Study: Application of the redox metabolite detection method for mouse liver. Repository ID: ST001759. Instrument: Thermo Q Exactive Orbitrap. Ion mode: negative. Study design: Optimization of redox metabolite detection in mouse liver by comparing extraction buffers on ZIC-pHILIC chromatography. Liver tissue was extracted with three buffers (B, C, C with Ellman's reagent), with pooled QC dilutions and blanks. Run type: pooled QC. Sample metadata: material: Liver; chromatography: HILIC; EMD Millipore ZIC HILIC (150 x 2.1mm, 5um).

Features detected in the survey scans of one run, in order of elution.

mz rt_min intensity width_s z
114.936 5.90 4.6e4 59 -
183.139 5.90 2.0e4 6 -
137.987 5.90 1.6e4 6 -
277.217 5.90 1.5e4 11 -
352.051 5.90 1.5e4 10 -
327.180 5.92 3.0e4 24 -
294.135 5.92 2.9e4 6 -
364.991 5.92 2.7e4 5 -
123.056 5.92 2.4e4 23 -
236.979 5.92 2.0e4 3 -
282.911 5.92 2.0e4 5 -
167.058 5.92 2.0e4 20 -
426.937 5.92 1.9e4 5 -
224.028 5.92 1.9e4 5 -
295.138 5.92 1.7e4 6 -
339.327 5.92 1.6e4 8 -
221.118 5.92 1.6e4 15 -
259.985 5.94 5.5e4 5 -
229.987 5.94 4.4e4 5 -
259.977 5.94 4.2e4 6 -
397.964 5.94 3.9e4 4 -
241.145 5.94 3.3e4 18 -
260.993 5.94 2.8e4 3 -
307.989 5.94 1.9e4 6 -
244.985 5.95 2.9e4 8 -
149.061 5.95 2.3e4 53 -
112.999 5.95 2.0e4 6 -
139.077 5.95 1.8e4 26 -
197.155 5.95 1.7e4 11 -
290.059 5.95 1.7e4 8 -
107.036 5.95 1.6e4 15 -
381.232 5.95 1.6e4 11 -
250.152 5.95 1.6e4 11 -
156.943 5.97 4.8e4 9 -
148.044 5.97 2.7e4 6 -
201.113 5.97 2.5e4 42 -
114.020 5.97 2.4e4 100 -
137.105 5.97 2.4e4 17 -
167.038 5.97 2.3e4 35 -
351.056 5.97 2.1e4 15 -
162.093 5.97 1.9e4 59 -
159.103 5.97 1.8e4 6 -
130.095 5.97 1.6e4 9 -
166.023 6.00 2.4e4 87 -
108.021 6.00 1.9e4 6 -
167.108 6.00 1.7e4 17 -
141.056 6.00 1.7e4 11 -
212.075 6.00 1.6e4 38 -
162.961 6.02 7.3e4 17 -
116.080 6.02 3.5e4 152 -
234.932 6.02 1.9e4 7 -
268.236 6.02 1.8e4 5 -
163.908 6.02 1.8e4 24 -
131.036 6.05 2.8e4 6 -
251.096 6.05 1.9e4 3 -
236.096 6.05 1.9e4 6 -
308.981 6.05 1.8e4 5 -
170.082 6.05 1.8e4 9 -
236.979 6.05 1.8e4 5 -
116.072 6.08 9.0e4 20 -
190.036 6.08 4.7e4 44 -
125.097 6.08 2.3e4 26 -
166.958 6.08 2.1e4 12 -
139.015 6.08 1.9e4 27 -
138.942 6.08 1.8e4 11 -
236.174 6.08 1.7e4 9 -
111.009 6.10 9.2e4 26 -
148.044 6.10 5.2e4 9 -
93.019 6.10 4.3e4 35 -
194.991 6.10 2.1e4 20 -
179.072 6.10 2.0e4 9 -
173.118 6.10 1.8e4 9 -
113.097 6.10 1.5e4 8 -
225.150 6.10 1.5e4 21 -
124.991 6.13 9.8e4 11 -
226.997 6.13 6.4e4 24 -
178.072 6.13 5.1e4 17 -
182.010 6.13 3.4e4 33 -
131.035 6.13 3.2e4 5 -
180.034 6.13 2.1e4 35 -
151.051 6.13 1.9e4 24 -
431.031 6.13 1.6e4 6 -
89.043 6.13 1.5e4 12 -
166.066 6.13 1.5e4 15 -
347.026 6.15 2.1e4 12 -
227.165 6.15 1.6e4 8 -
221.155 6.15 1.5e4 4 -
173.009 6.18 9.4e4 27 -
142.999 6.18 9.1e4 32 -
156.943 6.18 7.0e4 8 -
154.999 6.18 5.4e4 21 -
169.014 6.18 2.9e4 18 -
86.025 6.18 2.0e4 17 -
116.935 6.18 1.9e4 38 -
107.036 6.18 1.7e4 11 -
262.029 6.18 1.5e4 5 -
255.019 6.20 2.9e4 13 -
99.009 6.20 7.5e4 38 -
103.999 6.20 4.5e4 207 -
127.004 6.20 2.2e4 27 -
139.077 6.20 2.0e4 9 -
175.025 6.20 2.0e4 33 -
297.883 6.20 1.8e4 34 -
170.997 6.20 1.7e4 14 -
112.999 6.23 2.8e4 9 -
199.134 6.23 2.8e4 62 -
228.994 6.23 2.4e4 8 -
119.035 6.23 2.4e4 14 -
197.958 6.23 2.3e4 44 -
166.023 6.23 2.2e4 20 -
223.077 6.23 1.7e4 8 -
235.954 6.23 1.6e4 15 -
206.163 6.25 2.0e4 8 -
112.988 6.28 4.8e4 45 -
206.047 6.28 2.0e4 11 -
221.155 6.28 2.0e4 3 -
197.155 6.28 1.5e4 12 -
111.009 6.30 8.5e4 38 -
306.985 6.30 8.3e4 5 1
146.046 6.30 3.9e4 17 -
258.985 6.30 3.3e4 3 -
223.134 6.30 2.7e4 6 -
132.868 6.30 2.3e4 26 -
97.030 6.30 2.1e4 32 -
233.191 6.30 2.1e4 8 -
123.045 6.30 2.0e4 33 -
364.991 6.30 1.8e4 3 -
101.981 6.30 1.8e4 8 -
259.977 6.30 1.8e4 4 -
126.092 6.30 1.6e4 8 -
189.041 6.33 3.2e4 23 -
131.037 6.33 2.6e4 17 -
154.015 6.33 2.1e4 21 -
141.056 6.33 2.0e4 17 -
123.020 6.33 1.9e4 29 -
172.025 6.33 1.9e4 14 -
114.056 6.33 1.7e4 11 -
201.077 6.33 1.6e4 30 -
280.207 6.33 1.5e4 20 -
229.987 6.33 1.5e4 4 -
161.046 6.35 7.4e4 154 -
105.056 6.35 2.3e4 101 -
213.150 6.35 2.0e4 47 -
262.153 6.35 2.0e4 14 -
381.374 6.35 1.8e4 3 -
159.103 6.35 1.7e4 32 -
228.994 6.38 1.8e4 7 -
221.155 6.38 1.7e4 12 -
156.943 6.40 7.4e4 5 -
136.041 6.40 4.3e4 65 -
123.009 6.40 2.5e4 29 -
140.035 6.40 2.2e4 33 -
206.047 6.40 2.1e4 8 -
297.917 6.40 2.0e4 9 -
84.991 6.40 1.7e4 6 -
247.170 6.40 1.5e4 23 -
417.572 6.43 2.8e4 17 -
96.009 6.43 2.5e4 53 -
236.174 6.43 1.7e4 15 -
170.997 6.43 1.7e4 8 -
306.986 6.45 5.5e4 3 -
155.046 6.45 6.1e4 21 -
416.948 6.45 2.3e4 4 -
143.035 6.45 2.1e4 33 -
191.108 6.45 1.7e4 38 -
90.028 6.45 1.6e4 6 -
295.228 6.45 1.5e4 6 -
166.051 6.45 1.5e4 23 -
93.019 6.48 4.1e4 11 -
113.097 6.48 2.8e4 8 -
183.968 6.48 2.6e4 92 -
221.118 6.48 2.3e4 6 -
86.025 6.48 1.9e4 23 -
163.077 6.48 1.7e4 12 -
321.895 6.50 1.9e4 5 -
77.970 6.50 1.8e4 41 -
123.020 6.50 1.6e4 8 -
156.943 6.53 7.3e4 9 -
254.698 6.53 4.1e4 6 -
400.869 6.53 4.1e4 37 -
167.058 6.53 2.4e4 21 -
123.045 6.53 1.7e4 11 -
224.028 6.53 1.6e4 10 -
240.059 6.53 1.5e4 15 -
159.030 6.53 1.5e4 11 -
249.150 6.55 7.3e4 101 -
173.118 6.55 1.7e4 20 -
297.280 6.55 1.5e4 3 -
131.035 6.58 3.5e4 15 -
192.023 6.58 2.8e4 23 -
294.994 6.58 2.7e4 15 -
183.139 6.58 1.8e4 17 -
313.079 6.58 1.6e4 20 -
94.977 6.60 2.4e4 29 -
283.256 6.60 1.7e4 17 -
151.051 6.60 1.5e4 6 -
168.050 6.60 1.5e4 11 -
328.925 6.60 1.5e4 15 -
364.991 6.63 2.7e4 5 -
138.986 6.63 2.5e4 6 -
170.997 6.63 2.4e4 9 -
187.061 6.63 2.1e4 24 -
242.176 6.63 2.1e4 6 -
259.130 6.63 2.1e4 14 -
162.093 6.63 1.7e4 9 -
236.174 6.63 1.7e4 9 -
201.077 6.63 1.7e4 20 -
219.940 6.63 1.6e4 15 -
464.991 6.63 1.6e4 5 -
198.990 6.63 1.5e4 15 -
321.895 6.63 1.5e4 6 -
416.947 6.65 3.2e4 4 -
426.938 6.65 1.8e4 6 -
260.992 6.65 1.6e4 3 -
93.019 6.65 4.1e4 12 -
165.997 6.65 2.3e4 54 -
125.900 6.65 2.2e4 11 -
213.016 6.65 1.9e4 6 -
170.082 6.65 1.7e4 57 -
380.863 6.68 1.9e4 6 -
139.077 6.68 1.6e4 9 -
213.143 6.70 3.4e4 27 -
94.984 6.70 2.0e4 8 -
112.999 6.70 2.0e4 24 -
182.989 6.70 1.8e4 12 -
149.010 6.73 5.2e4 30 -
213.001 6.73 2.9e4 20 -
109.041 6.73 2.8e4 63 -
141.056 6.73 2.6e4 17 -
138.942 6.73 2.5e4 33 -
145.087 6.73 2.5e4 69 -
141.019 6.73 1.9e4 15 -
234.932 6.73 1.8e4 9 -
251.165 6.73 1.8e4 26 -
333.019 6.73 1.7e4 11 -
252.994 6.73 1.6e4 18 -
119.035 6.73 1.6e4 8 -
243.062 6.75 3.2e4 14 -
116.035 6.75 2.4e4 21 -
152.023 6.75 2.3e4 17 -
319.900 6.75 2.0e4 17 -
227.129 6.75 1.9e4 7 -
156.955 6.75 1.7e4 6 -
116.935 6.75 1.6e4 6 -
143.035 6.78 2.8e4 32 -
100.041 6.78 2.7e4 8 -
166.023 6.78 2.6e4 27 -
125.097 6.78 2.3e4 56 -
119.050 6.78 2.2e4 15 -
440.861 6.78 2.0e4 9 -
211.145 6.78 1.7e4 9 -
166.044 6.78 1.5e4 11 -
358.881 6.78 1.5e4 9 -
173.082 6.80 3.4e4 142 -
149.061 6.80 2.4e4 12 -
221.118 6.80 1.9e4 15 -
238.889 6.80 1.5e4 14 -
168.013 6.80 1.5e4 6 -
221.182 6.83 3.3e4 5 -
298.914 6.85 5.7e4 207 1
416.948 6.85 4.3e4 3 -
259.985 6.85 3.1e4 2 -
238.128 6.85 2.2e4 5 -
114.020 6.85 2.2e4 27 -
214.022 6.85 1.7e4 9 -
183.139 6.85 1.6e4 8 -
352.895 6.85 1.6e4 8 -
398.873 6.85 1.6e4 34 -
377.984 6.85 1.5e4 8 -
156.943 6.88 8.4e4 6 -
167.038 6.88 2.7e4 24 -
192.103 6.90 1.8e4 17 -
108.046 6.90 1.6e4 12 -
131.071 6.93 2.6e4 170 -
197.155 6.93 2.4e4 35 -
236.174 6.93 1.9e4 6 -
168.050 6.93 1.5e4 20 -
259.985 6.96 2.3e4 5 -
173.057 6.96 2.3e4 20 -
166.958 6.96 2.3e4 42 -
257.925 6.96 2.2e4 8 -
364.991 6.96 2.0e4 3 -
180.990 6.96 1.8e4 6 -
426.938 6.96 1.8e4 6 -
259.921 6.96 1.7e4 13 -
188.093 6.96 1.7e4 6 -
163.077 6.96 1.6e4 6 -
94.038 6.96 1.5e4 6 -
268.925 6.98 2.8e4 4 -
162.093 6.98 2.0e4 6 -
130.051 6.98 1.8e4 9 -
130.096 6.98 1.5e4 32 -
297.883 7.00 1.7e4 8 -
198.954 7.01 7.8e4 269 -
185.082 7.01 4.3e4 291 -
350.871 7.01 3.3e4 11 -
416.948 7.01 2.8e4 9 -
139.077 7.01 2.1e4 17 -
344.854 7.01 1.8e4 12 -
290.029 7.01 1.7e4 8 -
80.012 7.01 1.7e4 20 -
123.009 7.01 1.6e4 6 -
224.028 7.01 1.5e4 6 -
312.915 7.03 5.0e4 77 -
187.098 7.03 4.4e4 177 -
360.889 7.03 3.4e4 80 -
366.081 7.03 3.0e4 15 -
465.305 7.03 1.8e4 8 -
123.045 7.03 1.6e4 24 -
201.077 7.03 1.6e4 9 -
212.075 7.03 1.6e4 8 -
438.866 7.03 1.5e4 6 -
159.066 7.06 3.5e4 122 -
337.206 7.06 2.6e4 9 -
197.958 7.06 2.1e4 51 -
183.139 7.06 2.0e4 9 -
227.129 7.06 1.9e4 5 -
153.056 7.06 1.6e4 8 -
328.925 7.06 1.5e4 20 -
334.897 7.08 7.0e4 98 -
93.019 7.08 4.3e4 23 -
295.885 7.08 3.0e4 3 -
141.056 7.08 2.0e4 56 -
255.019 7.08 1.8e4 18 -
238.889 7.08 1.7e4 12 -
140.035 7.08 1.6e4 8 -
251.165 7.08 1.6e4 11 -
280.207 7.08 1.5e4 6 -
306.985 7.11 9.1e4 3 -
282.911 7.11 2.5e4 20 -
426.938 7.11 1.8e4 3 -
292.192 7.11 1.6e4 27 -
336.899 7.13 2.1e4 42 -
206.047 7.13 2.7e4 48 -
97.030 7.13 1.7e4 18 -
250.948 7.13 1.5e4 11 -
391.572 7.16 8.1e4 17 2
122.033 7.16 3.3e4 214 -
416.843 7.16 2.7e4 8 -
116.035 7.16 2.1e4 32 -
132.868 7.16 2.1e4 27 -
164.955 7.16 1.9e4 26 -
159.030 7.16 1.8e4 12 -
213.150 7.16 1.7e4 8 -
464.991 7.16 1.6e4 8 -
314.887 7.16 1.5e4 5 -
108.046 7.16 1.5e4 21 -
252.073 7.16 1.5e4 29 -
187.061 7.18 2.4e4 50 -
235.954 7.18 2.3e4 30 -
175.025 7.18 2.0e4 38 -
434.843 7.18 1.8e4 6 -
251.096 7.18 1.7e4 6 -
784.155 7.21 8.9e4 17 1
244.906 7.21 7.3e4 78 -
276.932 7.21 4.3e4 54 -
174.955 7.21 3.3e4 45 -
177.041 7.21 2.9e4 18 -
416.947 7.21 2.7e4 5 -
282.084 7.21 2.7e4 15 -
137.987 7.21 2.4e4 53 -
159.103 7.21 2.3e4 54 -
180.034 7.21 2.0e4 12 -
163.908 7.21 1.8e4 8 -
397.227 7.21 1.8e4 8 -
235.134 7.21 1.6e4 6 -
336.870 7.21 1.6e4 6 -
198.990 7.21 1.6e4 11 -
364.991 7.21 1.6e4 6 -
194.940 7.23 3.9e4 104 -
173.118 7.23 2.4e4 12 -
207.139 7.23 2.2e4 30 -
221.118 7.23 1.9e4 15 -
181.087 7.23 1.8e4 12 -
130.051 7.23 1.8e4 17 -
126.020 7.23 1.7e4 24 -
88.004 7.26 6.6e4 39 -
92.026 7.26 3.2e4 169 -
376.862 7.26 1.6e4 5 -
294.904 7.28 7.8e4 94 -
426.860 7.28 2.6e4 11 -
312.011 7.28 1.8e4 26 -
225.150 7.28 1.8e4 8 -
166.044 7.28 1.7e4 6 -
358.881 7.28 1.6e4 11 -
236.979 7.28 1.5e4 8 -
321.896 7.28 1.5e4 15 -
441.057 7.31 3.7e4 5 -
93.019 7.31 3.6e4 8 -
341.560 7.31 3.3e4 15 -
80.012 7.31 2.1e4 15 -
125.900 7.31 2.0e4 20 -
206.163 7.31 1.8e4 20 -
434.844 7.31 1.7e4 17 -
321.174 7.31 1.5e4 5 -
267.144 7.31 1.5e4 7 -
113.097 7.31 1.5e4 9 -
320.896 7.33 7.1e4 92 -
160.062 7.33 2.6e4 74 -
250.153 7.33 2.3e4 5 -
